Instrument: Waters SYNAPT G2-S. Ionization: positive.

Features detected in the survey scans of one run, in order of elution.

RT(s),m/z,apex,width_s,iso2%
220,623.5013,8.6e2,29,-
220,268.2654,8.0e2,29,-
220,353.2462,7.1e2,41,-
220,388.3920,6.7e2,74,-
220,417.0335,6.1e2,139,-
220,145.1012,5.1e2,83,-
220,166.1588,4.4e2,61,-
220,263.1805,4.1e2,37,-
220,309.2556,3.2e2,29,-
225,808.5077,1.1e3,45,-
225,504.2968,9.8e2,29,-
225,133.0637,9.7e2,261,-
225,760.5691,9.3e2,49,-
225,153.1387,9.1e2,42,-
225,357.0115,8.4e2,49,-
225,209.2013,7.8e2,140,-
225,199.1807,5.9e2,123,-
229,468.3040,1.0e3,54,-
229,812.5392,5.5e2,20,-
229,623.4962,5.5e2,44,-
229,237.2326,5.3e2,94,-
229,399.2500,5.0e2,45,-
229,514.2298,4.2e2,29,-
234,464.3143,1.1e3,29,-
234,780.5523,8.9e2,49,-
234,221.1365,6.6e2,29,-
234,368.4235,6.2e2,167,-
234,651.5280,4.3e2,17,-
234,170.1301,3.6e2,37,-
237,726.2293,1.2e3,86,-
237,601.5130,1.1e3,45,-
237,186.1123,1.1e3,45,-
237,820.3036,1.0e3,29,-
237,708.1235,9.4e2,65,-
237,603.5310,8.1e2,50,-
237,601.0305,7.7e2,15,-
237,614.1789,7.7e2,140,-
237,530.2013,7.2e2,32,-
237,452.2762,7.1e2,45,-
237,844.5209,6.0e2,29,-
237,213.1632,5.6e2,140,-
237,340.9903,4.9e2,15,-
237,650.1691,4.6e2,86,-
237,530.3088,4.4e2,29,-
237,259.2828,3.7e2,41,-
241,527.0937,6.9e2,15,-
241,535.3310,6.9e2,57,-
241,386.2787,6.6e2,86,-
241,102.0914,5.1e2,86,-
241,479.2678,4.5e2,34,-
241,181.1333,4.3e2,37,-
241,179.0360,3.9e2,24,-
245,112.8960,1.2e3,29,-
245,212.2372,1.0e3,251,-
245,343.0440,9.4e2,29,-
245,515.5353,8.4e2,254,-
245,327.0734,6.6e2,61,-
245,166.0724,4.8e2,25,-
245,431.2726,4.5e2,64,-
245,152.0622,4.2e2,40,-
245,400.9830,3.5e2,29,-
249,762.2048,1.2e3,73,-
249,664.4465,5.5e2,29,-
249,693.1718,4.7e2,57,-
249,163.0753,4.6e2,168,-
254,117.1024,8.4e2,81,-
254,596.2960,7.9e2,25,-
254,837.2376,7.7e2,90,-
254,242.2836,5.5e2,114,-
254,666.1396,5.2e2,45,-
254,540.2755,4.7e2,25,-
254,324.3251,4.4e2,126,-
254,652.1633,4.1e2,24,-
254,170.1368,3.1e2,22,-
257,227.1420,1.1e3,98,-
257,413.2644,1.0e3,83,-
257,803.2329,1.0e3,61,-
257,520.2698,8.3e2,32,-
257,688.2089,6.1e2,37,-
257,138.0915,5.9e2,127,-
257,162.0913,4.6e2,37,-
257,501.2866,4.5e2,29,-
257,608.2342,4.5e2,29,-
262,482.2662,9.0e2,36,-
262,227.1810,8.7e2,138,-
262,503.1062,6.3e2,213,-
262,165.0701,4.8e2,49,-
262,155.0848,4.8e2,32,-
262,239.1772,4.7e2,74,-
262,295.2052,4.6e2,70,-
262,363.2869,4.6e2,32,-
262,363.3108,3.6e2,29,-
262,187.1262,3.4e2,52,-
266,486.5011,1.2e3,159,-
266,348.3245,8.4e2,249,-
266,539.2863,7.3e2,42,-
266,179.0853,6.0e2,73,-
266,274.2006,4.9e2,42,-
266,726.2154,4.4e2,20,-
266,314.2792,4.4e2,37,-
266,512.4150,3.4e2,33,-
269,137.3052,1.1e3,24,-
269,181.0100,1.0e3,20,-
269,137.3374,9.6e2,25,-
269,135.0667,9.5e2,24,-
269,803.2536,8.0e2,37,-
269,544.3427,7.8e2,35,-
269,137.2943,6.7e2,17,-
269,250.9128,6.7e2,20,-
269,137.3170,6.3e2,32,-
269,137.2716,5.9e2,32,-
269,137.2641,5.5e2,35,-
269,219.0365,5.3e2,20,-
269,175.1483,4.2e2,28,-
269,241.1580,3.5e2,25,-
274,137.1940,7.4e2,20,-
274,137.0795,6.7e2,28,-
274,137.3254,6.4e2,28,-
274,710.2057,6.1e2,33,-
274,195.1212,5.4e2,142,-
274,343.9911,5.4e2,97,-
274,137.2057,5.0e2,32,-
274,137.1610,4.8e2,28,-
277,130.1226,1.0e3,21,-
277,727.2197,8.9e2,24,-
277,112.1122,5.7e2,24,-
277,137.3494,5.2e2,40,-
277,137.2801,4.5e2,42,-
277,296.2946,4.5e2,111,-
277,137.3435,4.3e2,35,-
277,167.1542,3.4e2,20,-
282,137.2477,5.8e2,25,-
282,137.3298,5.4e2,33,-
282,241.2361,4.2e2,28,-
282,173.1328,3.3e2,33,-
282,277.1911,3.2e2,42,-
282,710.1278,2.8e2,21,-
286,326.9648,7.4e2,65,-
286,219.1875,6.2e2,142,-
286,269.2266,6.2e2,37,-
286,664.4533,6.0e2,146,-
286,193.1455,4.5e2,89,-
286,824.7627,3.7e2,52,-
286,209.0108,3.4e2,60,-
286,477.3016,2.6e2,44,-
291,659.2598,8.2e2,99,-
291,206.1174,7.4e2,114,-
291,191.0558,5.6e2,129,-
291,137.2154,4.1e2,28,-
291,693.1776,4.1e2,69,-
291,600.4689,3.8e2,37,-
294,429.0866,1.1e3,44,-
294,613.1821,1.0e3,60,-
294,432.2827,6.6e2,37,-
294,166.0732,6.4e2,17,-
294,666.3838,4.5e2,102,-
298,466.9814,1.0e3,20,-
298,357.0665,9.5e2,102,-
298,282.0509,9.0e2,246,-
298,371.0636,8.9e2,147,-
298,689.1939,7.0e2,73,-
298,358.9791,6.1e2,20,-
298,432.2787,5.4e2,142,-
298,431.2772,4.5e2,24,-
298,113.0351,4.0e2,15,-
298,400.9838,3.6e2,28,-
302,501.0517,1.2e3,17,-
302,371.2549,8.6e2,57,-
302,360.9757,6.8e2,17,-
302,342.0185,6.6e2,52,-
302,519.9816,6.1e2,17,-
302,389.2681,6.1e2,50,-
302,227.1839,5.4e2,65,-
302,411.9807,5.2e2,17,-
302,426.3207,5.2e2,35,-
302,521.9814,4.3e2,15,-
302,608.3842,3.9e2,125,-
302,372.0633,3.8e2,44,-
302,564.3568,3.5e2,53,-
302,237.0802,3.2e2,57,-
302,174.0906,2.9e2,33,-
302,180.1018,2.6e2,32,-
306,763.2084,1.2e3,49,-
306,138.0417,1.2e3,24,-
306,154.0723,9.4e2,24,-
306,283.0484,8.7e2,32,-
306,520.3298,6.4e2,37,-
306,150.0916,5.2e2,20,-
306,371.2288,4.4e2,139,-
311,261.1306,1.1e3,73,-
311,283.1752,8.0e2,77,-
311,430.0859,5.8e2,82,-
311,294.2047,5.4e2,33,-
311,363.3077,5.3e2,33,-
311,349.1821,5.1e2,52,-
311,126.0916,4.9e2,28,-
311,267.0030,3.9e2,37,-
311,524.3609,3.8e2,42,-
311,135.0809,3.7e2,28,-
314,331.2076,9.8e2,50,-
